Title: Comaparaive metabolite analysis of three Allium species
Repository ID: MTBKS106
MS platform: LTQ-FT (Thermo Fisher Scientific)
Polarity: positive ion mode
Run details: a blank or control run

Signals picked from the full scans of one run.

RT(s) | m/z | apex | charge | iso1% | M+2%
1769 | 539.607 | 1.9e4 | - | - | -
1771 | 537.137 | 1.0e4 | - | - | -
1772 | 540.612 | 5.8e4 | - | - | -
1772 | 610.294 | 2.8e4 | - | - | -
1772 | 609.309 | 1.1e4 | - | - | -
1774 | 347.085 | 2.4e4 | - | - | -
1774 | 612.166 | 1.5e4 | - | - | -
1776 | 266.232 | 4.6e4 | - | - | -
1776 | 223.064 | 4.5e4 | - | - | -
1776 | 608.070 | 3.2e4 | - | - | -
1776 | 464.130 | 1.5e4 | - | - | -
1776 | 378.043 | 1.3e4 | - | - | -
1777 | 142.097 | 3.8e4 | - | - | -
1777 | 242.075 | 2.7e4 | - | - | -
1777 | 555.181 | 1.3e4 | - | - | -
1779 | 382.027 | 1.5e4 | - | - | -
1781 | 539.619 | 2.7e4 | - | - | -
1781 | 419.441 | 2.4e4 | - | - | -
1781 | 1124.677 | 1.2e4 | - | - | -
1783 | 469.353 | 5.0e4 | - | - | -
1785 | 264.090 | 3.1e4 | - | - | -
1785 | 608.071 | 2.6e4 | - | - | -
1788 | 419.190 | 2.0e4 | - | - | -
1788 | 610.303 | 1.9e4 | - | - | -
1788 | 309.997 | 1.7e4 | - | - | -
1790 | 241.072 | 1.5e4 | - | - | -
1792 | 142.097 | 4.2e4 | - | - | -
1794 | 223.064 | 4.8e4 | - | - | -
1794 | 382.029 | 2.1e4 | - | - | -
1794 | 559.254 | 1.9e4 | - | - | -
1794 | 470.357 | 1.8e4 | - | - | -
1797 | 223.064 | 3.2e4 | - | - | -
1797 | 534.040 | 9.1e3 | - | - | -
1801 | 236.184 | 4.9e4 | - | - | -
1803 | 243.071 | 4.4e4 | - | - | -
1803 | 810.344 | 1.4e4 | - | - | -
1805 | 316.092 | 5.1e4 | - | - | -
1805 | 633.976 | 1.6e4 | - | - | -
1805 | 406.138 | 1.5e4 | - | - | -
1806 | 559.253 | 1.6e4 | - | - | -
1806 | 267.236 | 1.1e4 | - | - | -
1808 | 613.164 | 1.4e4 | - | - | -
1810 | 464.129 | 1.8e4 | - | - | -
1810 | 628.158 | 1.1e4 | - | - | -
1812 | 264.090 | 3.3e4 | - | - | -
1812 | 282.096 | 1.0e4 | - | - | -
1814 | 381.035 | 2.9e4 | - | - | -
1814 | 283.104 | 1.3e4 | - | - | -
1814 | 378.043 | 1.2e4 | - | - | -
1816 | 236.184 | 4.8e4 | - | - | -
1816 | 142.097 | 4.1e4 | - | - | -
1816 | 1495.675 | 2.1e4 | - | - | -
1816 | 539.619 | 2.0e4 | - | - | -
1816 | 242.077 | 1.4e4 | - | - | -
1816 | 610.302 | 1.2e4 | - | - | -
1817 | 236.164 | 2.8e4 | - | - | -
1817 | 391.284 | 1.7e4 | - | - | -
1819 | 1123.674 | 1.9e4 | - | - | -
1819 | 541.281 | 1.9e4 | - | - | -
1819 | 578.812 | 1.7e4 | - | - | -
1821 | 223.064 | 5.6e4 | - | - | -
1823 | 537.158 | 1.3e4 | - | - | -
1823 | 481.156 | 1.1e4 | - | - | -
1826 | 249.206 | 3.0e4 | - | - | -
1826 | 610.294 | 2.8e4 | - | - | -
1826 | 381.017 | 1.9e4 | - | - | -
1826 | 702.213 | 1.3e4 | - | - | -
1828 | 810.845 | 1.3e4 | - | - | -
1830 | 382.028 | 1.8e4 | - | - | -
1830 | 309.998 | 1.2e4 | - | - | -
1830 | 612.288 | 1.1e4 | - | - | -
1833 | 359.746 | 2.1e4 | - | - | -
1833 | 539.609 | 2.0e4 | - | - | -
1835 | 419.441 | 1.5e4 | - | - | -
1837 | 241.077 | 3.2e4 | - | - | -
1837 | 215.850 | 1.5e4 | - | - | -
1839 | 142.098 | 3.4e4 | - | - | -
1839 | 315.086 | 2.2e4 | - | - | -
1840 | 235.177 | 3.0e4 | - | - | -
1840 | 818.410 | 2.2e4 | - | - | -
1840 | 269.812 | 2.1e4 | - | - | -
1840 | 224.186 | 1.8e4 | - | - | -
1840 | 470.357 | 1.4e4 | - | - | -
1842 | 236.184 | 4.7e4 | - | - | -
1842 | 223.015 | 2.0e4 | - | - | -
1844 | 1147.090 | 2.0e4 | - | - | -
1848 | 242.074 | 4.2e4 | - | - | -
1849 | 142.097 | 4.0e4 | - | - | -
1849 | 264.090 | 3.5e4 | - | - | -
1849 | 242.077 | 1.8e4 | - | - | -
1851 | 610.303 | 1.5e4 | - | - | -
1853 | 359.743 | 1.9e4 | - | - | -
1854 | 243.072 | 3.6e4 | - | - | -
1854 | 382.029 | 2.5e4 | - | - | -
1858 | 142.097 | 4.0e4 | - | - | -
1858 | 249.206 | 3.0e4 | - | - | -
1858 | 227.983 | 1.9e4 | - | - | -
1861 | 215.848 | 1.8e4 | - | - | -
1861 | 538.155 | 1.4e4 | - | - | -
1863 | 236.184 | 4.7e4 | - | - | -
1863 | 283.100 | 2.8e4 | - | - | -
1863 | 578.812 | 1.9e4 | - | - | -
1865 | 609.258 | 6.2e4 | - | - | -
1865 | 382.028 | 2.2e4 | - | - | -
1865 | 241.070 | 2.1e4 | - | - | -
1865 | 811.454 | 1.2e4 | - | - | -
1867 | 317.090 | 4.0e4 | - | - | -
1867 | 702.212 | 1.8e4 | - | - | -
1867 | 811.878 | 1.2e4 | - | - | -
1867 | 480.942 | 9.5e3 | - | - | -
1868 | 470.356 | 1.9e4 | - | - | -
1868 | 315.089 | 1.8e4 | - | - | -
1870 | 541.281 | 1.9e4 | - | - | -
1870 | 142.098 | 9.5e3 | - | - | -
1872 | 242.074 | 4.4e4 | - | - | -
1873 | 266.232 | 4.2e4 | - | - | -
1873 | 236.164 | 2.7e4 | - | - | -
1873 | 419.190 | 2.4e4 | - | - | -
1873 | 1132.737 | 1.0e4 | - | - | -
1875 | 609.240 | 9.9e3 | - | - | -
1879 | 195.088 | 1.5e4 | - | - | -
1882 | 810.875 | 4.7e4 | - | - | -
1882 | 269.812 | 1.9e4 | - | - | -
1882 | 225.015 | 9.8e3 | - | - | -
1884 | 308.000 | 2.4e4 | - | - | -
1884 | 536.048 | 1.3e4 | - | - | -
1885 | 309.997 | 1.6e4 | - | - | -
1885 | 379.046 | 1.1e4 | - | - | -
1887 | 382.029 | 1.7e4 | - | - | -
1887 | 481.949 | 1.5e4 | - | - | -
1887 | 811.876 | 1.2e4 | - | - | -
1889 | 558.585 | 3.8e4 | - | - | -
1891 | 535.051 | 2.3e4 | - | - | -
1891 | 215.848 | 1.6e4 | - | - | -
1891 | 381.017 | 1.3e4 | - | - | -
1892 | 1124.678 | 1.6e4 | - | - | -
1892 | 380.023 | 1.4e4 | - | - | -
1892 | 377.034 | 1.0e4 | - | - | -
1892 | 235.184 | 1.0e4 | - | - | -
1892 | 389.116 | 1.0e4 | - | - | -
1894 | 377.041 | 6.2e4 | 1 | 18 | -
1894 | 236.184 | 4.0e4 | - | - | -
1894 | 242.077 | 2.0e4 | - | - | -
1894 | 391.284 | 1.8e4 | - | - | -
1894 | 223.015 | 1.7e4 | - | - | -
1896 | 242.074 | 3.8e4 | - | - | -
1896 | 818.914 | 2.1e4 | - | - | -
1898 | 419.190 | 2.1e4 | - | - | -
1898 | 702.213 | 1.9e4 | - | - | -
1898 | 610.303 | 1.7e4 | - | - | -
1899 | 241.069 | 1.7e4 | - | - | -
1901 | 317.090 | 4.6e4 | - | - | -
1901 | 242.074 | 3.9e4 | - | - | -
1901 | 559.253 | 2.1e4 | - | - | -
1905 | 539.613 | 2.3e4 | - | - | -
1905 | 382.028 | 1.6e4 | - | - | -
1905 | 1132.738 | 1.5e4 | - | - | -
1906 | 142.098 | 3.5e4 | - | - | -
1906 | 812.410 | 1.1e4 | - | - | -
1908 | 390.111 | 3.3e4 | - | - | -
1908 | 309.997 | 1.9e4 | - | - | -
1910 | 489.036 | 2.0e4 | - | - | -
1910 | 609.309 | 1.1e4 | - | - | -
1912 | 223.064 | 4.7e4 | - | - | -
1912 | 419.441 | 2.1e4 | - | - | -
1912 | 810.845 | 1.3e4 | - | - | -
1914 | 810.432 | 4.4e4 | - | - | -
1914 | 465.127 | 1.7e4 | - | - | -
1914 | 224.008 | 1.2e4 | - | - | -
1915 | 142.097 | 3.8e4 | - | - | -
1915 | 555.175 | 3.0e4 | - | - | -
1915 | 541.280 | 2.2e4 | - | - | -
1917 | 236.184 | 4.9e4 | - | - | -
1919 | 812.418 | 2.9e4 | - | - | -
1919 | 578.812 | 1.6e4 | - | - | -
1919 | 389.116 | 1.2e4 | - | - | -
1921 | 419.190 | 2.1e4 | - | - | -
1921 | 215.849 | 1.8e4 | - | - | -
1921 | 481.155 | 1.6e4 | - | - | -
1921 | 610.067 | 1.5e4 | - | - | -
1923 | 142.097 | 3.9e4 | - | - | -
1924 | 359.743 | 2.0e4 | - | - | -
1928 | 242.074 | 4.3e4 | - | - | -
1928 | 381.035 | 3.5e4 | - | - | -
1928 | 376.028 | 3.1e4 | - | - | -
1930 | 266.232 | 3.8e4 | - | - | -
1930 | 249.206 | 3.4e4 | - | - | -
1930 | 315.088 | 1.5e4 | - | - | -
1930 | 315.099 | 1.3e4 | - | - | -
1931 | 391.108 | 2.4e4 | - | - | -
1931 | 283.104 | 2.0e4 | - | - | -
1933 | 282.103 | 1.7e4 | - | - | -
1935 | 377.041 | 5.8e4 | - | - | -
1935 | 811.435 | 2.6e4 | - | - | -
1935 | 470.357 | 1.8e4 | - | - | -
1935 | 579.117 | 1.7e4 | - | - | -
1935 | 628.215 | 1.5e4 | - | - | -
1935 | 609.241 | 9.8e3 | - | - | -
1937 | 242.074 | 4.5e4 | - | - | -
1937 | 236.164 | 2.7e4 | - | - | -
